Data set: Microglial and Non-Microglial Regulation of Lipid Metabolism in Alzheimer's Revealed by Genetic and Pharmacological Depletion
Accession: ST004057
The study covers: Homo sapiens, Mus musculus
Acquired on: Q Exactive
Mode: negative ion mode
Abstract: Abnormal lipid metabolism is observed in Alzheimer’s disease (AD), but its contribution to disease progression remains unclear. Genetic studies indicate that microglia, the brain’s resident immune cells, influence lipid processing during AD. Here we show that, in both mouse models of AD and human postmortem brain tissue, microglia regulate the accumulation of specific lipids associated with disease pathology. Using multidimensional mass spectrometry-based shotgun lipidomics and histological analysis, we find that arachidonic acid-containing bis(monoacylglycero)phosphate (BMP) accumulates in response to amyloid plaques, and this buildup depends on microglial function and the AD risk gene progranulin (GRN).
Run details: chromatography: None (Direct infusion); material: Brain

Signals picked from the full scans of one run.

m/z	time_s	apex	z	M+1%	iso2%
686.473	141	2.2e6	-	-	-
720.515	141	2.2e6	1	43	32
834.618	141	1.7e6	1	57	29
778.510	141	1.6e6	1	49	6
862.650	141	1.4e6	1	58	29
575.441	141	1.4e6	1	39	30
765.564	141	1.4e6	1	45	25
722.449	141	1.3e6	1	42	27
822.574	141	1.2e6	-	-	-
565.436	141	1.2e6	1	39	30
844.639	141	1.2e6	1	56	27
888.619	141	1.1e6	1	59	-
885.545	141	1.0e6	1	50	-
586.494	141	9.9e5	1	45	31
788.540	141	9.8e5	1	46	-
600.509	141	9.3e5	1	40	31
693.467	141	8.7e5	1	40	10
791.538	141	8.6e5	-	-	-
860.634	141	8.6e5	-	-	-
986.833	141	8.6e5	1	19	-
826.512	141	7.4e5	1	54	30
797.543	141	6.7e5	1	24	-
816.527	141	6.6e5	-	-	-
802.511	141	6.4e5	1	50	30
844.558	141	6.3e5	-	-	-
836.530	141	5.8e5	-	-	-
746.509	141	5.8e5	1	69	-
767.538	141	5.4e5	-	-	-
920.922	141	5.4e5	1	14	-
840.527	141	4.9e5	1	54	27
775.543	141	4.7e5	1	26	-
771.527	141	4.5e5	1	53	27
852.501	141	4.0e5	1	44	56
598.494	141	3.9e5	1	41	30
848.633	141	3.8e5	1	71	-
986.912	141	3.7e5	1	22	-
659.535	141	3.5e5	1	48	32
954.923	141	3.4e5	1	17	-
820.559	141	3.3e5	1	73	-
854.930	141	3.3e5	1	17	-
820.929	141	3.2e5	1	19	-
754.937	141	3.0e5	1	18	-
810.520	141	2.9e5	1	54	-
728.556	141	2.8e5	1	50	-
878.598	141	2.8e5	1	53	12
744.431	141	2.8e5	1	44	-
654.944	141	2.7e5	-	-	-
554.951	141	2.6e5	-	-	-
806.542	141	2.6e5	1	56	19
700.525	141	2.5e5	-	-	-
763.507	141	2.5e5	1	69	-
720.936	141	2.3e5	-	-	-
952.831	141	2.3e5	-	-	-
868.558	141	2.3e5	1	56	34
886.840	141	2.3e5	-	-	-
778.556	141	2.2e5	-	-	-
824.494	141	2.2e5	1	44	-
500.960	141	2.2e5	-	-	-
798.480	141	2.1e5	-	-	-
818.523	141	2.1e5	-	-	-
766.392	141	2.1e5	1	39	62
818.624	141	1.9e5	-	-	-
762.561	141	1.9e5	1	45	34
920.842	141	1.9e5	-	-	-
716.520	141	1.9e5	1	48	-
681.470	141	1.6e5	1	50	44
808.499	141	1.5e5	1	70	-
609.946	141	1.5e5	-	-	-
509.953	141	1.5e5	-	-	-
970.917	141	1.5e5	-	-	-
764.533	141	1.4e5	-	-	-
784.501	141	1.4e5	-	-	-
886.919	141	1.4e5	-	-	-
692.939	141	1.4e5	-	-	-
642.942	141	1.4e5	-	-	-
592.946	141	1.4e5	-	-	-
742.936	141	1.4e5	-	-	-
559.950	141	1.4e5	-	-	-
588.953	141	1.4e5	-	-	-
968.939	141	1.4e5	-	-	-
870.925	141	1.3e5	-	-	-
679.503	141	1.3e5	-	-	-
760.510	141	1.3e5	-	-	-
704.941	141	1.3e5	-	-	-
762.518	141	1.3e5	1	41	-
544.314	141	1.2e5	-	-	-
752.496	141	1.2e5	-	-	-
804.934	141	1.2e5	-	-	-
934.938	141	1.2e5	-	-	-
827.490	141	1.2e5	-	-	-
792.527	141	1.2e5	-	-	-
682.587	141	1.2e5	1	58	-
725.934	141	1.1e5	1	52	-
767.516	141	1.1e5	-	-	-
863.609	141	1.1e5	-	-	-
792.933	141	1.1e5	-	-	-
819.487	141	1.1e5	1	56	36
659.943	141	1.1e5	-	-	-
604.948	141	1.1e5	-	-	-
800.496	141	1.1e5	1	56	-
880.532	141	1.1e5	-	-	-
709.940	141	1.1e5	-	-	-
842.929	141	1.1e5	-	-	-
814.548	141	1.1e5	1	41	-
629.488	141	1.1e5	1	44	-
758.485	141	1.1e5	1	59	-
882.527	141	1.1e5	-	-	-
504.954	141	1.1e5	-	-	-
775.931	141	1.1e5	-	-	-
807.590	141	1.1e5	-	-	-
793.595	141	1.1e5	-	-	-
675.938	141	1.0e5	-	-	-
830.542	141	1.0e5	-	-	-
597.426	143	2.5e5	-	-	-
986.833	147	6.1e5	-	-	-
952.831	147	1.6e5	-	-	-
886.840	147	1.5e5	-	-	-
554.951	147	1.3e5	-	-	-
920.842	147	1.2e5	-	-	-
720.936	147	1.2e5	-	-	-
870.924	147	1.2e5	-	-	-
787.526	147	1.1e5	-	-	-
786.522	154	1.2e5	1	51	-
920.922	158	2.2e5	-	-	-
786.521	158	1.7e5	1	43	-
820.929	158	1.1e5	-	-	-
986.833	165	7.5e5	1	15	-
920.922	165	4.2e5	-	-	-
986.912	165	3.0e5	1	22	17
954.923	165	3.0e5	-	-	-
820.929	165	2.6e5	-	-	-
854.930	165	2.5e5	-	-	-
754.937	165	2.1e5	-	-	-
654.944	165	1.9e5	-	-	-
952.831	165	1.7e5	-	-	-
886.840	165	1.7e5	-	-	-
554.951	165	1.6e5	-	-	-
500.959	165	1.6e5	-	-	-
720.936	165	1.6e5	-	-	-
920.842	165	1.5e5	-	-	-
524.275	165	1.4e5	-	-	-
886.919	165	1.2e5	-	-	-
787.526	165	1.2e5	-	-	-
609.946	165	1.2e5	-	-	-
934.938	165	1.2e5	-	-	-
970.917	165	1.1e5	-	-	-
968.940	165	1.1e5	-	-	-
544.314	165	1.1e5	-	-	-
870.925	165	1.1e5	-	-	-
604.947	165	1.0e5	-	-	-
798.555	165	1.3e5	-	-	-
500.959	167	1.2e5	-	-	-
770.524	175	1.1e6	-	-	-
710.430	175	8.6e5	-	-	-
786.522	175	3.1e5	-	-	-
778.556	175	2.6e5	-	-	-
748.524	175	2.4e5	-	-	-
798.556	175	2.0e5	-	-	-
768.563	175	2.0e5	-	-	-
818.523	175	1.9e5	1	57	-
887.551	175	1.8e5	1	21	-
742.535	175	1.8e5	1	53	-
773.528	175	1.7e5	-	-	-
849.496	175	1.4e5	-	-	-
882.526	175	1.2e5	-	-	-
863.634	175	1.1e5	-	-	-
880.532	175	1.1e5	-	-	-
858.517	175	1.1e5	1	25	-
987.836	175	1.1e5	-	-	-
742.936	175	1.1e5	-	-	-
692.939	175	1.1e5	-	-	-
661.531	175	1.1e5	-	-	-
592.946	176	1.3e5	-	-	-
559.950	176	1.0e5	-	-	-
986.833	180	8.7e5	-	-	-
986.912	180	4.3e5	-	-	-
598.494	180	3.1e5	1	41	27
726.540	180	2.8e5	-	-	-
952.831	180	2.0e5	-	-	-
920.842	180	1.8e5	-	-	-
792.932	180	1.5e5	-	-	-
620.942	180	1.4e5	-	-	-
827.490	180	1.2e5	-	-	-
921.925	180	1.2e5	-	-	-
725.934	180	1.1e5	-	-	-
805.511	180	1.1e5	-	-	-
678.431	181	2.8e6	1	40	7
708.434	181	2.6e6	1	40	-
778.510	181	1.6e6	1	46	4
586.494	181	9.8e5	1	35	31
600.509	181	9.2e5	1	39	29
687.476	181	8.9e5	1	22	-
802.511	181	7.0e5	-	-	-
566.439	181	5.5e5	1	15	30
767.538	181	5.3e5	-	-	-
567.433	181	5.1e5	1	32	7
723.453	181	5.0e5	-	-	-
576.445	181	4.9e5	-	-	-
750.540	181	4.9e5	-	-	-
890.636	181	4.1e5	1	57	-
659.535	181	4.0e5	1	38	-
767.561	181	3.8e5	-	-	-
838.555	181	3.1e5	-	-	-
848.493	181	2.7e5	-	-	-
763.506	181	2.4e5	1	77	-
842.542	181	2.3e5	1	49	-
906.630	181	2.2e5	-	-	-
744.551	181	2.0e5	1	57	-
782.486	181	2.0e5	-	-	-
736.390	181	2.0e5	-	-	-
828.509	181	2.0e5	1	64	-
762.561	181	1.9e5	-	-	-
886.840	181	1.9e5	-	-	-
847.658	181	1.9e5	-	-	-
742.936	181	1.8e5	-	-	-
784.501	181	1.7e5	1	40	-
818.624	181	1.6e5	-	-	-
794.563	181	1.6e5	-	-	-
524.275	181	1.5e5	1	36	-
879.601	181	1.4e5	-	-	-
808.499	181	1.4e5	1	67	-
811.522	181	1.4e5	-	-	-
729.559	181	1.3e5	-	-	-
762.518	181	1.3e5	1	46	-
904.927	181	1.3e5	-	-	-
792.527	181	1.2e5	1	63	-
776.555	181	1.2e5	-	-	-
675.937	181	1.2e5	-	-	-
799.484	181	1.1e5	-	-	-
544.314	181	1.1e5	1	33	43
807.590	181	1.1e5	-	-	-
763.548	181	1.1e5	1	58	-
892.577	181	1.1e5	-	-	-
530.299	181	1.1e5	-	-	-
724.445	181	3.2e5	1	51	-
792.542	181	2.1e5	1	22	-
824.494	181	2.1e5	1	52	-
657.519	181	1.2e5	1	49	-
760.510	181	1.2e5	1	57	-
752.496	181	1.1e5	1	51	34
721.518	182	8.1e5	-	-	-
826.512	182	7.4e5	-	-	-
892.483	182	2.4e5	1	57	-
766.392	182	2.0e5	1	42	68
862.605	182	1.9e5	1	57	-
846.554	182	1.7e5	1	55	-
862.632	182	1.6e5	-	-	-
788.518	182	1.4e5	1	65	-
727.544	182	1.3e5	-	-	-
787.525	182	1.2e5	-	-	-
745.435	182	1.2e5	-	-	-
527.444	182	1.1e5	1	55	-
686.472	182	2.1e6	-	-	-
565.436	182	1.4e6	-	-	-
575.441	182	1.4e6	-	-	-
722.449	182	1.2e6	-	-	-
885.545	182	9.0e5	1	57	-
693.467	182	8.1e5	1	42	-
722.510	182	6.5e5	1	45	13
920.921	182	6.2e5	-	-	-
889.622	182	6.1e5	-	-	-
746.509	182	5.6e5	1	67	-
762.503	182	4.8e5	-	-	-
954.923	182	4.4e5	1	20	-
577.438	182	4.3e5	1	40	-
654.944	182	4.3e5	-	-	-
820.929	182	4.2e5	-	-	-
554.951	182	4.2e5	-	-	-
854.930	182	4.0e5	-	-	-
711.434	182	3.2e5	-	-	-
720.936	182	3.2e5	1	18	-
817.531	182	3.1e5	-	-	-
810.518	182	3.0e5	-	-	-
826.487	182	2.7e5	-	-	-
806.542	182	2.6e5	1	46	-
878.598	182	2.6e5	-	-	-
700.525	182	2.3e5	1	43	-
559.950	182	2.3e5	-	-	-
798.480	182	2.1e5	-	-	-
588.953	182	2.1e5	-	-	-
886.919	182	2.0e5	-	-	-
870.925	182	2.0e5	-	-	-
804.506	182	2.0e5	-	-	-
804.934	182	2.0e5	-	-	-
692.939	182	1.9e5	-	-	-
688.946	182	1.9e5	-	-	-
609.946	182	1.9e5	-	-	-
592.946	182	1.9e5	-	-	-
904.614	182	1.8e5	1	55	-
883.529	182	1.8e5	-	-	-
970.917	182	1.8e5	-	-	-
853.504	182	1.7e5	1	47	65
716.519	182	1.7e5	-	-	-
642.942	182	1.6e5	-	-	-
857.514	182	1.6e5	-	-	-
968.940	182	1.6e5	-	-	-
659.943	182	1.6e5	-	-	-
987.836	182	1.5e5	-	-	-
736.501	182	1.5e5	-	-	-
681.470	182	1.5e5	-	-	-
738.504	182	1.5e5	-	-	-
770.932	182	1.5e5	-	-	-
631.504	182	1.5e5	1	44	-
581.431	182	1.5e5	1	36	32
509.953	182	1.4e5	-	-	-
934.938	182	1.4e5	-	-	-
775.931	182	1.4e5	2	54	-
837.532	182	1.4e5	-	-	-
764.533	182	1.4e5	-	-	-
780.527	182	1.4e5	-	-	-
836.633	182	1.4e5	1	66	49
828.483	182	1.3e5	1	50	41
576.951	182	1.3e5	2	51	-
842.523	182	1.3e5	-	-	-
907.633	182	1.3e5	-	-	-
842.929	182	1.3e5	-	-	-
670.939	182	1.3e5	-	-	-
629.488	182	1.2e5	-	-	-
830.519	182	1.2e5	-	-	-
952.928	182	1.2e5	-	-	-
603.509	182	1.2e5	-	-	-
589.494	182	1.2e5	-	-	-
709.940	182	1.2e5	-	-	-
875.924	182	1.2e5	-	-	-
799.560	182	1.1e5	-	-	-
679.503	182	1.1e5	-	-	-
758.485	182	1.1e5	1	50	-
749.528	182	1.1e5	-	-	-
767.516	182	1.1e5	-	-	-
783.489	182	1.0e5	-	-	-
814.548	182	1.0e5	-	-	-
500.959	183	5.0e5	1	9	-
754.937	183	4.5e5	-	-	-
825.928	183	1.4e5	1	50	-
542.949	183	1.3e5	-	-	-
793.595	183	1.2e5	-	-	-
868.946	183	1.1e5	-	-	-
652.949	183	1.1e5	-	-	-
597.426	184	7.5e5	-	-	-
604.948	184	2.8e5	-	-	-
504.955	184	2.3e5	-	-	-
704.941	184	2.1e5	-	-	-
538.956	184	1.9e5	-	-	-
638.949	184	1.3e5	-	-	-
788.940	184	1.3e5	-	-	-
586.957	184	1.2e5	-	-	-
725.935	185	1.2e5	-	-	-
875.925	185	1.1e5	-	-	-
986.833	190	7.7e5	1	16	-
920.922	190	5.7e5	-	-	-
954.923	190	4.8e5	1	19	-
986.912	190	4.5e5	1	20	12
754.937	190	3.9e5	-	-	-
820.929	190	3.7e5	1	19	-
854.930	190	3.7e5	1	21	-
654.944	190	3.1e5	1	21	-
500.959	190	2.7e5	-	-	-
720.936	190	2.4e5	-	-	-
554.951	190	2.3e5	-	-	-
870.925	190	2.0e5	-	-	-
886.840	190	1.9e5	-	-	-
886.919	190	1.9e5	-	-	-
952.831	190	1.9e5	-	-	-
970.917	190	1.8e5	-	-	-
934.938	190	1.6e5	-	-	-
920.842	190	1.5e5	-	-	-
604.948	190	1.5e5	-	-	-
804.934	190	1.4e5	-	-	-
688.946	190	1.4e5	-	-	-
692.939	190	1.4e5	-	-	-
742.936	190	1.4e5	-	-	-
704.941	190	1.4e5	-	-	-
642.942	190	1.4e5	-	-	-
559.950	190	1.3e5	-	-	-
588.952	190	1.3e5	-	-	-
609.946	190	1.3e5	-	-	-
770.932	190	1.2e5	-	-	-
968.939	190	1.2e5	-	-	-
620.942	190	1.2e5	-	-	-
936.915	190	1.1e5	-	-	-
868.946	190	1.1e5	-	-	-
792.932	190	1.0e5	-	-	-
842.929	190	1.0e5	-	-	-
904.926	190	1.0e5	-	-	-
788.939	190	1.0e5	-	-	-
742.936	194	1.6e5	-	-	-
642.942	194	1.4e5	-	-	-
986.833	196	8.7e5	1	18	-
754.937	196	3.4e5	1	17	-
654.944	196	3.3e5	-	-	-
554.951	196	2.7e5	-	-	-
952.831	196	2.4e5	-	-	-
720.936	196	2.3e5	-	-	-
886.840	196	1.9e5	-	-	-
920.842	196	1.7e5	-	-	-
559.950	196	1.6e5	-	-	-
642.942	196	1.6e5	-	-	-
588.952	196	1.6e5	-	-	-
692.939	196	1.6e5	-	-	-
592.946	196	1.6e5	-	-	-
